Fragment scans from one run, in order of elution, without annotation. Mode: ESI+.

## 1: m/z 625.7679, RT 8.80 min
{"mz": [87.0484, 89.0665, 99.0851, 115.0802, 117.0945, 133.0892, 157.1260, 175.1360, 177.1160, 233.1809, 279.2366, 313.1998, 389.2516, 393.9722, 447.2937, 477.9874, 505.3344, 540.0091, 541.0121, 559.0230, 611.3638, 621.4192, 621.9680, 622.0287, 622.7180, 623.0336, 623.3972, 624.0320],
 "RelativeIntensity": [10.52, 5.68, 7.28, 9.45, 16.17, 15.06, 8.64, 10.57, 8.33, 5.65, 6.41, 5.86, 8.78, 5.92, 7.04, 7.18, 9.27, 12.27, 10.91, 4.92, 5.12, 6.69, 5.75, 93.65, 10.70, 100.00, 7.46, 15.16]}

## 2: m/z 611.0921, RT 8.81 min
{"mz": [81.0360, 87.0491, 89.0654, 115.0792, 117.0945, 133.0910, 157.1258, 175.1371, 177.1174, 233.1788, 313.2014, 331.2119, 389.2190, 389.2532, 407.1916, 421.2463, 447.2946, 495.2819, 505.3358, 563.3840, 603.4055, 608.0486, 608.3832, 608.7178, 609.0488, 609.3435],
 "RelativeIntensity": [22.61, 26.28, 31.52, 36.45, 50.87, 46.06, 32.36, 40.84, 34.34, 19.35, 22.46, 19.22, 21.33, 27.97, 24.44, 18.64, 49.58, 23.87, 20.34, 24.02, 21.20, 22.46, 19.22, 22.04, 23.17, 100.00]}

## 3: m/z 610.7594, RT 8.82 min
{"mz": [81.0357, 87.0492, 89.0648, 99.0859, 103.0435, 115.0783, 117.0960, 133.0911, 157.1256, 175.1366, 177.1132, 313.2025, 331.2148, 389.2527, 393.2120, 407.1909, 437.2382, 447.2957, 479.2898, 495.2828, 505.3374, 534.3172, 535.3434, 553.3159, 563.3737, 608.0450, 608.3838, 608.7169],
 "RelativeIntensity": [22.39, 36.41, 64.32, 54.92, 21.94, 37.45, 76.71, 100.00, 26.27, 64.19, 20.60, 23.28, 25.07, 33.89, 34.34, 19.85, 50.60, 62.38, 20.00, 39.69, 42.10, 20.45, 22.54, 38.22, 22.54, 21.34, 30.44, 20.75]}

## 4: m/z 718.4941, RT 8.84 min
{"mz": [87.0488, 99.0850, 108.0901, 115.0794, 117.0589, 117.0949, 133.0904, 157.1273, 175.1359, 177.1174, 233.1463, 233.1790, 331.2137, 371.2033, 389.2160, 389.2563, 447.2592, 505.3022, 563.3415, 621.3826, 658.7701, 659.1078, 663.7841, 679.4224, 715.4884, 715.7859, 716.4412, 716.7655],
 "RelativeIntensity": [36.37, 42.70, 40.72, 33.37, 48.31, 100.00, 28.51, 67.62, 50.41, 21.66, 21.04, 33.37, 28.01, 21.29, 43.44, 22.55, 56.27, 42.33, 61.26, 55.78, 25.54, 21.41, 22.30, 40.84, 29.52, 21.16, 40.59, 31.99]}

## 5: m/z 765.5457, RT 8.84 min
{"mz": [87.0482, 99.0851, 101.1020, 108.0892, 115.0786, 117.0959, 133.0913, 137.1105, 157.1110, 175.1361, 186.1286, 204.1557, 215.1501, 233.1783, 291.2141, 389.2526, 405.2502, 447.3000, 463.2939, 505.3360, 521.3276, 579.3735, 637.4194, 753.5016, 762.1591, 762.4811, 762.8268, 763.5227],
 "RelativeIntensity": [34.31, 41.70, 22.61, 49.86, 34.47, 100.00, 26.62, 37.24, 38.46, 89.40, 19.39, 20.76, 19.07, 34.47, 20.92, 39.09, 30.93, 23.85, 22.00, 38.63, 30.77, 25.70, 18.78, 26.62, 31.85, 39.85, 36.47, 30.93]}

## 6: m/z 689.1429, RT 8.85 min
{"mz": [87.0505, 89.0645, 99.0828, 115.0801, 117.0945, 133.0901, 144.0809, 157.1242, 166.0959, 175.1379, 177.1191, 233.1779, 305.1568, 407.2303, 469.2909, 523.3109, 629.7566, 630.0912, 630.4283, 634.0964, 639.3892, 653.4130, 683.4235, 686.4351, 686.7684, 687.0800, 687.4133],
 "RelativeIntensity": [47.21, 48.96, 31.55, 48.59, 100.00, 71.06, 44.61, 48.59, 42.87, 56.95, 53.98, 36.93, 35.37, 34.15, 29.10, 29.44, 26.48, 26.48, 28.21, 27.54, 26.48, 36.93, 26.65, 39.54, 42.17, 37.64, 53.46]}

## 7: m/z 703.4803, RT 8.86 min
{"mz": [87.0479, 89.0625, 99.0847, 108.0905, 115.0791, 117.0958, 133.0898, 144.0804, 157.1261, 175.1369, 177.1169, 184.0770, 440.2693, 449.2703, 625.3901, 639.3896, 644.1006, 644.4358, 649.1041, 649.7537, 669.4016, 670.4551, 670.9623, 699.9727, 700.4588, 700.9769, 701.4493, 701.7513],
 "RelativeIntensity": [29.40, 44.28, 52.05, 29.40, 69.70, 100.00, 54.84, 28.54, 42.91, 58.99, 21.46, 59.14, 26.98, 23.18, 23.18, 22.67, 44.28, 47.24, 38.05, 31.65, 23.52, 29.23, 27.86, 55.87, 49.29, 25.44, 24.05, 58.46]}

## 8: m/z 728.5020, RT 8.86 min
{"mz": [81.0364, 87.0477, 99.0861, 108.0913, 115.0798, 117.0953, 137.1108, 157.1085, 157.1239, 166.1318, 175.1371, 186.1289, 233.1770, 306.2834, 389.2525, 419.2640, 447.2596, 447.2914, 477.3005, 505.3376, 563.3771, 593.3897, 651.4367, 699.4850, 703.4605, 704.1218, 709.4717, 725.4633],
 "RelativeIntensity": [20.02, 18.11, 34.21, 43.32, 35.85, 100.00, 25.92, 28.93, 25.92, 19.56, 61.57, 41.67, 37.93, 26.20, 29.30, 21.93, 27.39, 36.75, 16.92, 27.39, 31.28, 16.20, 22.29, 25.19, 22.46, 17.47, 16.38, 16.38]}

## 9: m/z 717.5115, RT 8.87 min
{"mz": [87.0487, 89.0649, 99.0849, 108.0912, 115.0794, 117.0595, 117.0946, 133.0901, 137.1112, 157.1275, 175.0995, 175.1359, 233.1807, 331.1739, 389.2154, 389.2516, 447.2571, 447.2966, 505.3027, 506.3035, 563.3387, 621.3878, 623.3917, 659.4316, 679.4315, 714.4716, 714.9885, 715.4536],
 "RelativeIntensity": [40.38, 32.18, 38.45, 37.77, 78.86, 69.58, 100.00, 36.18, 23.95, 56.45, 25.88, 87.06, 51.56, 30.93, 65.92, 45.80, 68.55, 29.20, 42.65, 26.93, 61.38, 55.76, 23.43, 42.65, 55.42, 25.17, 23.25, 29.54]}

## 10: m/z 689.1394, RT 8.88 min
{"mz": [87.0498, 89.0642, 99.0854, 115.0797, 117.0948, 133.0900, 144.0811, 157.1264, 166.0957, 175.1368, 177.1187, 221.1421, 349.1882, 355.2690, 389.2535, 403.2495, 447.2950, 565.3619, 629.4177, 629.7615, 634.1017, 667.4241, 681.4412, 685.9641, 686.4471, 686.7708, 687.0801, 687.4203],
 "RelativeIntensity": [43.95, 90.31, 66.12, 46.39, 100.00, 54.19, 48.44, 48.24, 29.97, 40.25, 43.34, 40.05, 34.30, 45.16, 34.69, 32.44, 59.53, 31.42, 96.68, 86.67, 40.64, 32.23, 34.92, 36.54, 40.44, 30.59, 84.20, 46.00]}

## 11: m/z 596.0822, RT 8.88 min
{"mz": [87.0488, 89.0624, 99.0834, 115.0803, 117.0965, 133.0894, 157.1263, 175.1362, 177.1149, 233.1792, 313.1978, 331.2059, 349.1825, 371.2355, 389.2496, 393.2133, 407.2270, 447.2872, 451.2557, 476.2974, 505.3367, 509.2937, 563.3643, 567.3375, 581.3478, 593.3672, 594.3530, 594.3873],
 "RelativeIntensity": [40.36, 18.46, 26.33, 33.62, 100.00, 49.79, 32.91, 43.20, 31.91, 18.17, 38.49, 22.03, 31.48, 21.46, 62.23, 65.95, 21.03, 74.38, 38.34, 18.74, 40.91, 19.17, 25.17, 48.50, 23.76, 20.74, 19.60, 21.60]}

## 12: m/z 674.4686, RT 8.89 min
{"mz": [87.0491, 89.0643, 99.0843, 115.0801, 117.0944, 133.0898, 157.1279, 175.1367, 177.1173, 393.2097, 418.2569, 435.2623, 447.2802, 481.2640, 493.2967, 579.3657, 614.7460, 615.0739, 623.3975, 641.4432, 670.4586, 670.9594, 671.2008, 671.4569, 671.9555, 672.0878, 672.4093, 672.7347],
 "RelativeIntensity": [7.83, 13.28, 9.18, 5.66, 17.37, 15.23, 7.58, 6.62, 8.97, 7.68, 6.76, 7.94, 7.12, 6.33, 6.26, 6.12, 8.68, 6.87, 5.98, 5.69, 7.19, 100.00, 9.75, 55.91, 23.13, 7.01, 11.96, 17.93]}

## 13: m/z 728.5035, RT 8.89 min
{"mz": [79.0702, 87.0492, 99.0855, 108.0898, 115.0802, 117.0944, 137.1107, 157.1243, 166.1294, 175.1359, 186.1241, 233.1761, 306.2806, 331.2131, 389.2511, 419.2550, 447.2936, 505.3297, 535.3489, 563.3823, 593.3865, 651.4314, 674.1125, 674.4453, 674.7742, 679.4551, 703.4623, 704.1412],
 "RelativeIntensity": [14.13, 32.34, 22.22, 34.38, 27.22, 100.00, 14.98, 45.63, 17.79, 67.49, 21.09, 34.55, 18.55, 21.95, 54.11, 15.57, 33.69, 27.58, 17.79, 20.76, 28.92, 14.04, 28.08, 42.19, 19.32, 22.22, 17.11, 14.64]}

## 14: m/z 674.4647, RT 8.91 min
{"mz": [87.0476, 89.0643, 99.0852, 115.0796, 117.0941, 133.0892, 157.1259, 175.1342, 177.1177, 389.2477, 391.2354, 393.2139, 447.2888, 449.2722, 493.3003, 505.3287, 614.7468, 615.0760, 615.4143, 641.4305, 670.4547, 670.9587, 671.1983, 671.4604, 671.7544, 671.9627, 672.4034, 672.7453],
 "RelativeIntensity": [8.10, 14.28, 8.38, 14.70, 22.65, 28.27, 11.56, 10.81, 12.35, 10.15, 9.27, 8.14, 8.38, 10.62, 10.62, 9.55, 11.75, 12.12, 17.93, 11.32, 9.13, 100.00, 8.99, 66.34, 11.28, 28.18, 20.03, 14.65]}

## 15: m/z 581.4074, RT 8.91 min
{"mz": [87.0498, 89.0636, 99.0837, 108.0894, 115.0776, 117.0944, 133.0889, 157.1266, 175.1357, 184.0757, 221.1434, 299.1408, 313.2018, 331.2090, 349.1880, 363.1999, 389.2543, 407.2266, 447.2946, 454.2834, 465.2761, 487.3196, 505.3393, 523.3126, 537.3233, 563.3702, 579.3728],
 "RelativeIntensity": [49.32, 29.38, 18.41, 36.14, 39.19, 100.00, 69.07, 29.38, 55.21, 23.13, 18.75, 83.91, 33.60, 41.88, 18.24, 20.78, 48.81, 32.42, 64.15, 20.60, 41.20, 18.07, 31.41, 38.15, 20.44, 39.87, 20.10]}

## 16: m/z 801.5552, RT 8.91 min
{"mz": [87.0504, 99.0848, 103.0443, 108.0911, 115.0790, 117.0957, 133.0911, 137.1125, 157.1065, 157.1270, 175.1365, 177.1181, 186.1272, 233.1753, 244.1698, 291.2195, 313.1979, 331.2134, 389.2564, 447.2946, 505.3372, 593.3550, 651.4031, 679.4667, 758.0206, 767.4708, 781.8318, 799.5356],
 "RelativeIntensity": [18.73, 19.94, 16.40, 43.03, 34.83, 100.00, 26.02, 16.71, 32.51, 39.37, 65.12, 18.83, 24.50, 36.95, 16.31, 17.71, 16.00, 15.08, 27.35, 40.20, 26.23, 17.31, 20.86, 17.41, 16.00, 21.47, 17.81, 15.89]}

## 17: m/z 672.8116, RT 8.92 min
{"mz": [87.0496, 99.0847, 115.0770, 117.0950, 132.1106, 133.0900, 157.1251, 175.1382, 177.1157, 233.1774, 331.1947, 447.2872, 449.2760, 505.3318, 507.3148, 563.3748, 614.7457, 615.0804, 615.4082, 667.4329, 669.4426, 669.7663, 669.9525, 670.1072, 670.4590, 670.7033, 670.9583, 671.1967],
 "RelativeIntensity": [4.02, 4.17, 5.92, 11.77, 3.55, 10.75, 5.22, 6.55, 6.57, 3.76, 3.60, 4.46, 3.47, 4.67, 3.42, 3.37, 9.39, 7.80, 4.23, 3.44, 25.15, 5.22, 16.28, 6.16, 100.00, 12.68, 74.85, 5.09]}

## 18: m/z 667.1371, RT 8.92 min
{"mz": [87.0500, 89.0652, 99.0838, 115.0795, 117.0951, 133.0890, 157.1255, 175.1353, 177.1164, 233.1798, 331.2107, 389.2505, 419.2606, 447.2928, 519.3239, 521.3334, 563.3925, 637.4190, 644.7505, 645.1044, 663.9445, 664.0051, 664.0938, 664.4262, 664.7611, 665.0940, 665.4289, 665.5127],
 "RelativeIntensity": [8.71, 9.52, 5.81, 11.98, 28.39, 12.82, 8.95, 12.66, 8.75, 7.46, 7.02, 8.63, 9.16, 12.74, 5.36, 4.92, 4.96, 5.16, 9.27, 9.48, 5.48, 5.12, 83.54, 100.00, 72.46, 23.51, 15.12, 5.08]}

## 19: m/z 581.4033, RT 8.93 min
{"mz": [87.0461, 99.0868, 108.0884, 115.0788, 117.0969, 133.0916, 144.0798, 157.1288, 175.1366, 271.1467, 299.1018, 299.1418, 300.1478, 313.1998, 331.2100, 349.1911, 389.2525, 421.2448, 447.2922, 465.2728, 505.3302, 523.3051, 563.3787],
 "RelativeIntensity": [5.50, 5.98, 4.69, 10.12, 14.00, 6.24, 4.47, 6.91, 10.52, 4.43, 7.35, 100.00, 5.09, 5.83, 4.95, 5.09, 14.59, 4.25, 10.74, 6.91, 4.43, 5.87, 7.97]}

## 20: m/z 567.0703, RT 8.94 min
{"mz": [81.0360, 87.0491, 108.0899, 117.0964, 133.0911, 157.1298, 175.1352, 255.1589, 305.1619, 313.2131, 331.2149, 363.2001, 377.2224, 389.2526, 391.2327, 421.2440, 432.2715, 447.2969, 448.3040, 479.2856, 505.3350, 537.3264, 563.3776, 564.7010],
 "RelativeIntensity": [17.90, 24.84, 17.06, 100.00, 17.27, 16.42, 28.64, 18.32, 33.49, 17.90, 29.48, 36.23, 22.11, 67.80, 17.47, 53.29, 22.53, 28.23, 16.42, 48.63, 41.70, 38.54, 32.23, 18.12]}

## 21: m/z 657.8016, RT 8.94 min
{"mz": [87.0485, 99.0858, 115.0795, 117.0956, 133.0885, 175.1375, 177.1175, 233.1789, 255.1627, 349.1843, 371.2445, 389.2541, 405.2392, 419.2640, 445.2799, 447.2960, 505.3302, 563.3738, 565.3572, 579.3657, 621.4200, 622.4158, 623.4093, 651.4208, 654.4235, 654.7546, 655.0955, 655.4260],
 "RelativeIntensity": [48.93, 69.38, 61.87, 57.52, 70.26, 78.22, 52.15, 35.35, 30.62, 30.62, 30.40, 60.11, 32.54, 33.62, 30.81, 51.07, 51.07, 48.49, 39.65, 32.10, 42.90, 31.25, 34.69, 37.72, 43.75, 79.54, 56.45, 100.00]}

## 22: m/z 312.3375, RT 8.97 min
{"mz": [88.0805, 121.0323, 197.0501],
 "RelativeIntensity": [100.00, 17.75, 15.29]}

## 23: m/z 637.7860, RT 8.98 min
{"mz": [87.0482, 89.0643, 99.0854, 115.0800, 117.0954, 133.0901, 144.0792, 151.0905, 157.1261, 175.1362, 177.1128, 197.1170, 313.1966, 333.1811, 377.2138, 389.2511, 393.2108, 405.2471, 433.2772, 447.2967, 463.2901, 505.3264, 615.4043, 634.7423, 635.0782, 635.4091, 635.7445, 636.0814],
 "RelativeIntensity": [12.41, 5.80, 7.07, 9.15, 19.85, 15.81, 3.86, 3.39, 5.18, 13.94, 6.43, 3.42, 3.37, 3.21, 4.38, 4.53, 4.12, 3.42, 3.78, 8.55, 4.17, 3.81, 3.21, 100.00, 89.60, 61.23, 24.35, 12.99]}

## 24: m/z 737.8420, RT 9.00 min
{"mz": [87.0492, 99.0839, 108.0895, 115.0804, 117.0945, 133.0910, 157.1252, 175.1358, 177.1179, 233.1786, 380.2462, 389.2526, 409.2706, 438.2921, 438.7927, 447.2934, 467.3102, 467.8091, 496.3340, 496.8354, 505.3347, 525.3519, 554.3732, 621.4213, 678.4547, 699.4847, 735.4904, 735.9924],
 "RelativeIntensity": [38.41, 28.68, 32.31, 41.49, 86.01, 27.93, 44.04, 56.54, 24.39, 34.13, 36.39, 43.87, 38.49, 50.96, 29.95, 44.13, 50.05, 25.02, 42.76, 26.75, 32.86, 30.31, 31.85, 27.93, 24.39, 25.67, 100.00, 79.28]}

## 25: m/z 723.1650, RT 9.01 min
{"mz": [87.0498, 89.0642, 99.0855, 115.0795, 117.0953, 133.0901, 144.0823, 157.1262, 175.1371, 177.1159, 233.1775, 349.1850, 419.2635, 447.2897, 449.2734, 521.3375, 534.3431, 565.3629, 655.4095, 663.4467, 668.1179, 668.4534, 668.7788, 697.4418, 720.1177, 720.4811, 720.9950, 721.4919],
 "RelativeIntensity": [10.90, 10.86, 17.01, 12.41, 30.52, 13.30, 6.91, 10.40, 18.57, 6.82, 6.63, 6.45, 4.78, 6.97, 5.71, 4.88, 4.66, 4.75, 4.97, 9.41, 10.59, 5.86, 5.00, 7.66, 6.73, 10.68, 11.97, 100.00]}

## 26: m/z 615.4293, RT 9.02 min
{"mz": [87.0504, 89.0657, 99.0844, 108.0910, 115.0799, 117.0950, 133.0888, 157.1264, 175.1362, 177.1173, 233.1772, 349.1854, 389.2497, 393.2095, 407.2287, 447.2894, 451.2530, 463.2937, 479.2812, 505.3298, 509.2960, 563.3820, 581.3515, 609.3850, 612.4119, 612.7192, 613.0623, 613.3808],
 "RelativeIntensity": [42.90, 36.83, 30.95, 27.11, 39.06, 100.00, 43.38, 27.60, 59.17, 32.53, 40.04, 27.90, 51.99, 42.09, 24.09, 29.97, 23.28, 24.09, 25.04, 21.53, 25.37, 25.99, 26.16, 21.21, 34.29, 48.01, 33.48, 36.04]}

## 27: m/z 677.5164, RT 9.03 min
{"mz": [81.0750, 87.0479, 89.0648, 99.0854, 101.0996, 108.0899, 115.0785, 117.0946, 118.0990, 132.1045, 133.0882, 137.1102, 157.1253, 166.1316, 175.1378, 176.1413, 233.1810, 393.2124, 447.2904, 520.3258, 619.4159, 619.7596, 641.4454, 674.1110, 674.4450, 674.7786, 675.1130, 675.4480],
 "RelativeIntensity": [6.40, 15.12, 4.76, 17.50, 4.21, 15.78, 14.66, 37.70, 8.85, 5.15, 8.46, 7.25, 15.25, 4.52, 33.13, 5.38, 12.05, 4.25, 4.83, 4.25, 8.85, 14.07, 5.69, 57.52, 100.00, 55.03, 30.81, 12.99]}

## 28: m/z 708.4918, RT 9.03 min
{"mz": [87.0484, 89.0642, 99.0844, 108.0895, 115.0805, 117.0946, 133.0895, 151.0902, 157.1240, 166.0955, 175.1353, 184.0763, 233.1770, 437.2364, 447.2760, 567.3345, 581.3533, 639.3878, 649.1046, 653.4377, 670.4565, 670.9616, 671.4567, 681.4332, 705.4442, 706.4669, 706.7396, 706.9719],
 "RelativeIntensity": [12.71, 7.77, 8.44, 6.53, 7.36, 20.42, 20.08, 6.56, 8.51, 6.13, 9.44, 6.06, 9.44, 7.02, 6.99, 7.67, 6.59, 6.19, 7.58, 11.20, 14.17, 14.76, 10.33, 8.91, 7.64, 100.00, 8.23, 87.58]}

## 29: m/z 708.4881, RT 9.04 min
{"mz": [87.0490, 89.0638, 99.0842, 115.0797, 117.0955, 133.0900, 144.0823, 175.1367, 177.1162, 233.1788, 347.2066, 349.1814, 432.2740, 435.2530, 491.3041, 523.3040, 609.3825, 648.7736, 649.1079, 653.4182, 653.7695, 654.1041, 670.4589, 670.9614, 705.4377, 706.4688, 706.7550, 706.9734],
 "RelativeIntensity": [10.78, 16.77, 9.53, 13.15, 20.62, 25.65, 14.44, 15.56, 22.15, 8.56, 7.43, 7.97, 7.39, 7.90, 7.90, 8.79, 7.94, 13.73, 14.20, 9.06, 9.92, 7.82, 16.50, 12.45, 10.58, 100.00, 10.23, 87.72]}

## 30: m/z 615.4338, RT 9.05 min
{"mz": [87.0494, 89.0629, 99.0851, 108.0920, 115.0797, 117.0957, 133.0896, 137.1129, 144.0809, 157.1273, 175.1337, 177.1148, 223.0665, 285.0157, 331.2082, 355.0733, 356.0701, 357.0717, 371.2378, 389.2538, 393.2125, 447.2918, 451.2520, 505.3365, 509.2916, 563.3815, 567.3389],
 "RelativeIntensity": [37.67, 27.33, 47.53, 24.73, 60.08, 100.00, 52.72, 26.42, 23.56, 56.46, 50.00, 42.59, 28.48, 30.43, 33.15, 65.14, 59.18, 38.72, 24.47, 44.16, 53.99, 50.12, 35.99, 41.95, 23.95, 25.12, 33.66]}

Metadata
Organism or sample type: Mus musculus
MS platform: impact
Sample: treatment: uninfected control; method: LC-MS C18 positive ESI, maXis Impact; material: feces; health: healthy; time: day 0 post-infection; latitude and longitude as deposited: 32.84 N, 117.26 W; extract: 50% methanol; infection phase: pre
Tags: Chagas, fecal, Trypanosoma cruzi
